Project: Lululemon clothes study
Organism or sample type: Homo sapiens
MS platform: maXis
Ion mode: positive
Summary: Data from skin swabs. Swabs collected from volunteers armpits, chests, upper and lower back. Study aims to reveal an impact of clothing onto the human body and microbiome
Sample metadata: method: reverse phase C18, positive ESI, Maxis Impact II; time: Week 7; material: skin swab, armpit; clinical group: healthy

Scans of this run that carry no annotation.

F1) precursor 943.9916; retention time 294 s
151.0406   18
241.1673   27
256.1001   16
294.9943   17
300.1679   23
323.1997   8
412.3038   18
494.9172   24
513.8304   17
550.1159   18
564.0239   18
596.2784   18
601.3759   21
617.1248   18
671.1791   17
682.6765   15
684.6603   7
728.4321   22
755.1710   11
778.4308   23
787.9777   23
795.2112   15
812.3124   13
814.5446   10
840.8299   8
849.4967   15
855.3226   18
864.4266   10
873.2080   28
887.7327   24
930.8464   14
936.7372   23
943.9911   100

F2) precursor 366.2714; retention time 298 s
110.0731   17
113.0621   22
156.0735   42
158.1667   14
200.9695   22
204.9613   13
219.1549   21
275.2088   18
298.2082   16
335.0059   17
343.3680   19
347.1237   23
348.2544   35
349.2679   22
364.2110   14
366.2711   100

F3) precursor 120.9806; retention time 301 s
81.5233   21
84.9590   100
102.9704   33

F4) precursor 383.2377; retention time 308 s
140.0696   33
147.0629   74
229.9444   72
265.1301   49
280.0994   47
289.1807   49
301.0410   53
309.2051   49
332.8543   28
338.0189   100
342.0952   51
352.4041   14
359.6902   56
360.2419   67
367.2646   63
381.2023   40
381.2582   44

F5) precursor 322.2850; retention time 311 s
85.0655   22
95.0604   19
96.0620   22
112.0859   21
159.0792   26
181.0507   23
248.0468   30
250.9281   10
259.0400   20
259.1394   19
269.1563   16
276.1902   17
295.0895   17
313.1219   25
322.2835   100

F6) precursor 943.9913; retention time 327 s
103.0534   15
288.8051   12
289.1842   31
291.8318   18
311.1413   15
340.8527   16
341.1163   9
366.1397   23
371.1870   15
385.0263   10
392.8102   23
409.2157   19
422.1717   18
465.0469   15
468.8597   18
503.4281   23
513.0356   9
522.3742   17
545.0684   15
569.3849   12
578.9908   11
580.1127   15
582.1290   9
608.3298   14
653.0438   12
656.9990   14
716.0523   17
743.2001   11
782.9424   25
810.9725   23
831.7699   13
852.1678   17
915.2296   15
941.4841   14
942.3703   12
944.0020   100

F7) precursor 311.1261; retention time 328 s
107.0867   13
133.0444   9
142.9370   16
212.1127   7
219.0629   11
221.8690   10
238.2316   9
268.2227   4
268.2676   9
279.6928   10
287.0848   14
293.2451   10
293.9173   5
296.2983   10
302.0818   15
309.1299   17
309.2010   8
309.2435   10
311.1251   100

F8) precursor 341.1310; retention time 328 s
86.1027   30
136.9221   23
154.9335   25
163.0573   18
172.9187   30
172.9397   29
172.9947   20
174.9437   22
183.1775   19
190.9570   27
208.9803   25
211.8981   28
227.1835   23
229.0845   29
240.2393   70
259.0977   14
268.8721   23
289.1433   26
305.1110   25
323.3279   18
324.0660   18
339.2545   43
339.3345   34
341.1323   100

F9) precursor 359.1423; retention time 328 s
136.9206   32
137.1365   22
147.0845   16
154.9346   21
165.1697   12
172.9405   30
174.9410   15
190.9519   32
192.9537   16
193.1170   24
201.0254   14
229.9443   9
251.9955   16
261.1726   12
265.2597   14
279.1868   18
290.8492   11
302.8576   30
305.1236   20
305.1493   12
314.1905   17
323.1203   8
323.1847   17
325.1137   12
340.1567   12
341.1284   100
341.1712   14
341.8889   9
342.1339   18
342.2203   16
342.2940   17
343.1161   14
349.1925   17
354.7744   21
357.2565   18
359.1424   52

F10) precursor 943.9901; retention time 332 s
211.9248   5
247.1763   19
259.1882   5
311.1208   23
314.1808   17
389.1057   17
457.2646   27
504.7661   16
536.0455   19
545.0276   8
587.7123   22
602.3877   19
610.2679   21
659.2125   16
670.2256   7
698.8289   18
715.8833   31
723.3731   11
749.3928   22
790.2217   15
825.4716   10
875.1931   9
880.4385   15
891.9989   21
899.3834   15
909.1086   11
923.5887   15
925.8475   14
941.6082   10
943.9893   100

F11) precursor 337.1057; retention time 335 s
100.9758   21
167.0670   28
177.9891   18
187.8487   5
269.8927   25
279.1310   15
293.9147   5
294.2733   22
301.0452   25
326.9197   15
327.8782   35
331.1534   15
335.2793   34
337.1021   100

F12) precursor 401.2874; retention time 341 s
120.9909   7
147.0437   7
243.0666   10
267.0729   6
274.9310   9
285.0978   11
293.0715   7
296.2850   13
301.1656   11
363.0712   9
374.8642   12
375.2306   2
401.2880   100

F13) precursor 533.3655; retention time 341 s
123.0433   15
151.1482   12
171.1011   24
204.8755   17
235.2108   16
245.1294   16
251.1114   15
263.1980   13
275.1258   14
282.1732   20
288.1557   13
313.0905   17
322.3408   10
322.8701   16
329.2421   15
382.8140   14
399.0872   12
409.2521   14
425.9488   12
429.9697   12
437.9722   16
443.1638   12
455.3198   23
466.8655   18
469.9385   12
470.9925   12
490.7434   13
490.8184   12
491.9397   16
507.0989   12
508.0187   16
511.6204   15
512.2783   18
515.4202   24
531.4163   15
533.3678   100

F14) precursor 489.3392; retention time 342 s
276.0609   6
295.1509   7
301.2100   14
302.2028   4
321.8934   5
327.6535   8
341.1305   4
348.9095   6
350.8801   6
357.1939   5
385.2055   8
392.2730   6
394.2041   2
399.9303   2
404.8999   6
409.1829   7
413.8975   8
418.8429   4
425.8412   7
477.0096   6
487.2152   6
487.4262   6
487.8088   5
489.3395   100

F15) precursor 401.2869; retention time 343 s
81.0619   7
90.0554   10
173.0916   8
211.9271   8
249.0609   10
253.1063   4
259.0817   8
264.0934   4
273.2295   9
276.0843   10
296.3065   7
346.1922   9
346.3775   7
349.1181   6
356.8818   5
383.2345   9
384.8541   4
385.2840   6
399.1265   4
399.1584   8
399.2260   11
401.2850   100

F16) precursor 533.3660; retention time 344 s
120.0834   12
212.9169   9
228.1240   7
247.1412   7
258.8894   6
259.2163   8
267.1931   6
291.1006   10
302.2584   7
308.2533   8
309.1070   8
309.8217   15
338.2129   7
396.9691   10
425.0898   8
426.8407   11
433.0139   11
444.9678   8
461.0099   9
493.1899   6
494.9916   8
501.2719   12
507.9912   8
516.2519   5
517.9682   5
524.1368   6
524.9852   6
530.0302   4
531.3835   4
533.3641   100

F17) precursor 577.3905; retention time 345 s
116.0652   11
257.1047   9
259.0916   7
259.8486   11
265.1465   7
275.1191   10
284.1838   11
293.2079   7
294.1976   11
301.1725   9
306.2144   8
307.7922   7
311.0887   14
311.1308   7
317.1985   6
326.2641   10
337.1739   7
343.1792   10
351.1120   7
352.7671   7
370.2630   7
370.8840   10
390.8629   7
399.9509   7
401.2024   7
421.6809   11
503.7857   15
510.2339   11
524.2559   8
533.3598   7
533.8796   8
560.3544   7
562.3267   8
574.4524   7
575.3474   7
577.3901   100

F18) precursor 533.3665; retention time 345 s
217.1984   10
257.1942   13
258.8896   7
277.2008   12
299.7641   5
310.1620   12
313.1997   6
324.2599   14
331.2216   7
338.8654   10
348.4304   13
360.2799   7
368.9766   10
373.0041   11
395.4750   10
405.9231   10
408.0886   5
414.0359   11
421.3089   9
452.9262   11
492.0853   6
511.4672   5
519.3202   13
525.5014   4
525.8530   7
526.7393   12
531.2325   7
531.3023   8
531.3381   6
531.4345   15
533.3633   100

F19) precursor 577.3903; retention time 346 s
121.0389   15
183.1074   18
195.0924   27
198.0856   24
219.0628   19
221.0984   20
246.1341   20
291.1786   24
297.2211   17
311.1234   17
312.3118   17
316.9746   20
329.2019   15
346.1847   13
351.2011   22
413.8329   27
427.3138   17
446.2414   25
448.1913   15
464.8232   17
481.0633   15
513.2155   20
527.4518   16
539.8498   15
544.4171   9
557.3349   13
568.2825   11
574.4278   18
575.3637   17
575.4067   18
577.3987   100

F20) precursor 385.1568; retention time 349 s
99.9874   11
169.1088   11
175.1045   11
223.1464   14
223.8699   16
224.1382   18
243.1609   34
243.1844   17
244.1667   14
257.1461   16
260.1728   14
261.1765   12
269.1784   32
271.1596   18
279.1836   13
285.1917   11
286.1847   12
287.1895   27
288.1589   13
288.1935   11
291.1618   12
303.1697   11
305.2260   15
344.8818   15
349.1321   28
350.1436   16
356.9610   13
357.8871   14
361.0588   14
367.0128   15
367.1413   52
367.3791   15
368.8922   16
369.1485   15
383.1016   12
385.1561   100

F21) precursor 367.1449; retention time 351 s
219.1041   35
226.1551   34
227.0454   38
231.1296   40
239.1392   32
240.1319   25
241.1454   71
243.1656   57
259.1682   34
261.1728   63
262.1693   38
268.2684   50
269.1792   29
279.1774   31
287.1939   47
288.1960   43
288.2332   21
289.1908   37
289.2280   31
296.3086   40
298.2452   25
305.2040   74
306.2043   34
323.0057   21
323.1597   31
327.1564   60
331.0075   46
349.1347   34
349.3153   28
351.1303   38
365.1372   29
365.2301   63
365.2673   40
367.1433   100

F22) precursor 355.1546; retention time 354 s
142.9385   15
190.9481   16
224.0251   8
272.8974   13
279.8031   17
282.7355   9
283.1274   15
296.3124   17
297.7402   10
311.2117   13
312.1786   12
330.9173   5
335.1658   15
337.2983   8
340.0874   15
342.9137   9
351.0972   5
353.0103   21
353.3503   15
355.1509   100

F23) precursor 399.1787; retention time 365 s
95.0847   13
112.0710   9
142.9408   13
157.1013   10
175.1073   10
201.0172   7
227.0277   13
249.9798   10
261.1182   10
267.1348   6
292.9113   13
296.2932   64
296.7719   8
297.3038   8
299.1921   8
310.3060   10
329.1446   9
331.2217   13
332.9019   12
357.1268   10
368.7586   12
379.1834   14
396.1685   5
396.3865   6
397.1878   12
399.1778   100

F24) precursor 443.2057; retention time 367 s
85.1168   4
93.0699   4
142.9334   2
144.9332   3
195.0617   3
195.1145   2
197.0778   4
199.0733   3
296.2570   4
311.1830   3
323.2632   3
329.1837   4
331.2210   3
345.1885   3
352.1084   3
363.2432   4
364.4150   5
398.8279   3
399.2465   2
400.6634   2
400.8149   2
401.2496   2
402.0398   3
405.2847   4
407.2355   2
412.7112   3
424.1784   2
424.2399   2
425.5083   4
426.3262   4
434.0252   3
438.1962   2
441.0860   3
441.1740   3
441.3073   3
443.2040   100

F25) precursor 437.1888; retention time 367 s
121.1046   11
219.1217   12
223.1045   13
223.1343   15
225.1391   17
242.1696   15
243.1637   11
259.1599   18
260.1596   14
261.1766   11
261.2046   11
262.1678   14
267.1635   12
269.1740   16
277.1539   13
287.1901   24
288.1890   24
305.1908   16
313.2009   24
331.2156   25
336.3145   19
341.2719   15
342.2717   12
343.8541   11
349.2269   17
349.2741   11
356.2220   17
356.8665   12
373.8655   14
375.2406   46
412.6829   15
418.8958   17
419.1826   12
421.2452   19
434.1580   15
437.1895   100

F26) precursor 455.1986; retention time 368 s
165.1644   22
182.9968   18
223.1191   23
225.1497   18
239.1267   19
241.1427   37
243.1659   46
243.2835   27
251.0446   20
257.0245   24
259.1504   32
261.1701   36
262.1807   16
269.0287   20
270.1764   24
287.1896   42
305.1873   19
318.6928   20
331.2130   31
343.0200   25
355.2169   18
358.2334   18
374.2006   21
374.2314   19
375.1990   17
375.2406   27
376.2412   21
378.1983   16
437.1849   100
438.1506   26
438.1905   45
452.1714   21
453.1543   25
453.3148   18
453.3706   34
455.1938   30

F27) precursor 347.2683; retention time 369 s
127.1460   20
193.0923   18
199.1664   11
206.8699   16
238.9147   19
243.0790   12
265.0298   16
274.1489   15
283.2514   26
284.8524   9
305.0035   31
331.2978   18
337.1081   11
338.9058   28
344.3719   17
345.2168   16
347.2700   100

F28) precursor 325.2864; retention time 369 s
91.0542   18
97.0738   14
109.1014   14
115.0866   100
211.2003   12
268.8822   10
279.9663   3
285.0574   12
286.2354   16
291.2742   19
314.2156   16
316.2097   9

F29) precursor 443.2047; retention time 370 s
135.1157   2
142.9394   8
195.1256   2
196.1238   2
209.1108   3
238.2080   2
277.0127   3
280.1804   3
285.9533   3
324.2072   3
324.2574   3
327.1758   3
337.3212   2
344.2953   2
363.2538   2
363.3141   16
363.4214   2
364.2305   2
364.3141   5
364.3189   2
365.3183   6
368.7635   2
373.2130   4
375.7024   3
385.2621   2
388.7920   3
397.8520   3
419.1669   2
426.2789   2
427.0235   3
427.1181   2
432.1416   2
437.1886   2
441.1844   5
441.2303   4
443.2056   100

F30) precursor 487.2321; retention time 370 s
135.0833   2
135.1180   2
142.9389   2
147.1165   2
169.9651   2
234.0188   2
239.2387   3
257.8885   3
263.0824   3
267.1909   3
273.9453   5
297.2086   4
311.1915   3
313.2738   3
315.2800   3
324.2681   3
363.2417   3
367.2799   2
368.2856   3
369.2723   2
372.2403   2
374.3180   2
383.2853   3
384.2816   2
385.3011   3
392.8667   3
408.2825   3
421.4778   3
425.5227   2
455.1937   2
463.1436   2
468.2965   2
483.9744   3
485.1712   2
485.3774   2
487.2341   100

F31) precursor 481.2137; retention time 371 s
187.1455   10
189.0602   10
203.0730   10
207.0455   10
211.0679   9
223.1266   9
225.1523   17
227.1605   10
241.1465   20
243.1637   22
244.1584   10
251.1217   16
257.0993   14
259.1695   9
273.8499   13
275.0839   10
277.1720   14
278.0845   15
287.1933   24
288.1973   9
299.8962   12
305.2027   17
313.2057   18
331.2518   10
341.2611   21
349.2351   11
357.2372   10
374.1910   12
375.2395   16
393.2697   10
401.2510   25
402.2652   21
417.2612   10
419.2698   22
438.1935   11
481.2148   100

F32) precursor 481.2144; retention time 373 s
135.1109   16
232.0637   14
233.0720   21
241.1263   11
243.1095   11
243.1384   15
243.1657   25
244.1599   15
251.1466   12
254.8812   13
261.1727   27
262.1778   22
269.1801   27
282.8934   13
285.1689   12
287.1895   28
289.1931   14
309.1394   11
313.2003   12
331.2160   16
332.2270   14
349.2308   12
355.2257   11
357.2262   18
375.2437   41
376.2403   11
377.1896   13
389.2629   11
399.3028   12
401.2614   56
406.0202   13
419.2708   32
459.1105   12
462.9246   12
479.3017   12
481.2135   100

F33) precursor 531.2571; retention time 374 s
142.9455   3
189.0539   4
195.0675   4
211.1163   2
213.1001   2
220.0427   2
221.0779   3
243.1658   3
249.1397   3
257.1079   4
263.0783   3
275.1918   3
281.8453   3
310.0883   3
319.2197   3
323.9408   3
377.2738   3
399.3178   3
407.2733   2
411.3152   10
412.2736   4
412.3195   2
427.2978   7
451.2954   6
451.3551   3
452.3024   3
481.2123   3
507.4979   4
512.1203   3
512.7424   4
525.1270   3
525.2457   4
525.9442   2
527.2374   3
529.3390   3
531.2571   100

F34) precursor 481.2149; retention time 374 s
98.9705   8
210.2145   7
215.0611   8
216.0669   9
220.8795   7
223.1357   10
225.0754   7
225.1537   23
227.1266   8
241.1482   8
243.1573   12
249.1491   8
251.0783   8
259.1556   7
261.1726   9
269.1752   8
279.1859   15
280.1828   8
287.1905   14
288.1860   7
310.9165   9
313.1949   8
314.2155   7
323.2064   11
328.2057   9
331.2063   16
332.2155   8
349.2271   7
357.2342   11
368.8885   7
375.2418   9
393.2918   7
401.2621   23
402.2702   14
419.2618   9
481.2146   100

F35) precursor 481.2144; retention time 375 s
84.0877   13
104.0405   13
133.0838   12
133.1068   10
137.1090   13
225.0669   15
225.1580   13
226.1497   13
231.0546   9
241.1366   10
243.1662   9
259.1690   14
261.1685   15
262.1817   10
263.1823   14
269.1963   10
277.1648   10
284.9470   11
287.1891   35
293.0754   10
306.1982   10
331.2129   21
349.2345   13
357.2281   12
375.2473   18
385.2850   15
398.8770   10
401.2722   14
402.2609   15
419.2696   47
421.2279   12
439.0280   15
445.2590   13
461.3277   11
479.3977   11
481.2166   100

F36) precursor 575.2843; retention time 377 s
221.0756   2
233.1269   2
236.9708   2
237.0720   3
265.0759   4
265.1050   3
266.2216   2
280.7473   3
283.1281   4
297.1365   4
303.1569   3
309.1327   2
319.1887   3
319.2171   3
331.2116   3
337.1310   3
338.1885   2
403.4804   2
407.2840   4
408.2909   3
411.3104   3
412.3046   3
427.2796   3
433.2351   3
437.1985   3
455.3328   14
471.2704   3
471.3322   5
495.3254   2
495.4410   2
497.3400   3
498.0153   3
550.8365   4
557.8415   2
573.3234   2
575.2847   100

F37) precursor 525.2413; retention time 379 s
187.0279   7
205.1180   7
207.0519   7
218.9690   9
225.1493   14
230.9302   6
233.0596   10
236.1495   7
243.1475   6
243.1692   6
251.0800   9
261.1602   8
269.1829   6
271.1764   7
277.0916   8
277.9575   6
279.1806   9
284.8694   9
287.1808   10
288.1999   6
294.0783   6
294.3140   11
297.1874   8
305.1996   6
309.1285   6
312.0380   9
313.2070   12
314.1982   9
323.2139   7
375.1652   7
395.3684   7
401.2346   11
419.2597   13
420.2798   8
445.2826   19
525.2411   100

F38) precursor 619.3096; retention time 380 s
107.0581   2
125.9945   2
155.0093   2
195.0714   2
201.0569   2
225.9310   2
239.0931   3
243.1224   2
251.0864   2
265.1064   2
283.1028   2
287.1552   2
320.2279   2
322.2071   2
322.2338   3
323.2635   2
328.1449   2
353.1528   2
397.2874   2
407.2688   2
411.3035   2
449.1035   2
452.1134   2
471.3215   2
495.3250   2
499.3627   16
500.3697   7
508.7421   2
527.2657   2
531.2561   1
532.2618   2
539.3484   3
539.4117   2
540.3542   3
594.4127   2
619.3115   100

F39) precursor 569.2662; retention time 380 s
207.0564   9
225.0608   7
225.1557   7
233.0672   21
251.0883   11
261.1732   7
269.1806   6
277.1001   11
279.2173   11
280.2032   7
287.2406   8
292.2133   7
303.1183   9
309.2162   6
314.2018   6
323.1353   8
331.2156   15
358.2081   7
358.2345   7
363.9296   7
364.3439   7
375.2371   7
390.9933   9
401.2581   13
419.2640   24
445.2864   9
446.2720   10
489.2495   7
489.3083   14
490.3337   7
522.1338   11
527.3571   7
549.1450   7
559.9451   13
561.8646   7
569.2703   100

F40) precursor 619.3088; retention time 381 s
170.0817   1
175.1285   1
177.0921   1
193.0487   1
195.0567   1
221.0750   1
223.0279   1
237.0379   1
239.0966   1
243.1165   1
265.1078   2
266.0977   1
267.9396   1
273.9976   1
275.1922   1
276.2073   1
283.1109   1
287.0382   1
318.0826   1
322.2317   2
323.2355   1
372.2280   1
421.2767   1
443.2355   1
455.2310   1
455.3210   1
496.3138   1
499.3603   10
500.3690   3
515.3516   1
539.3588   2
539.4138   2
601.3711   1
609.1611   1
617.4763   1
619.3110   100
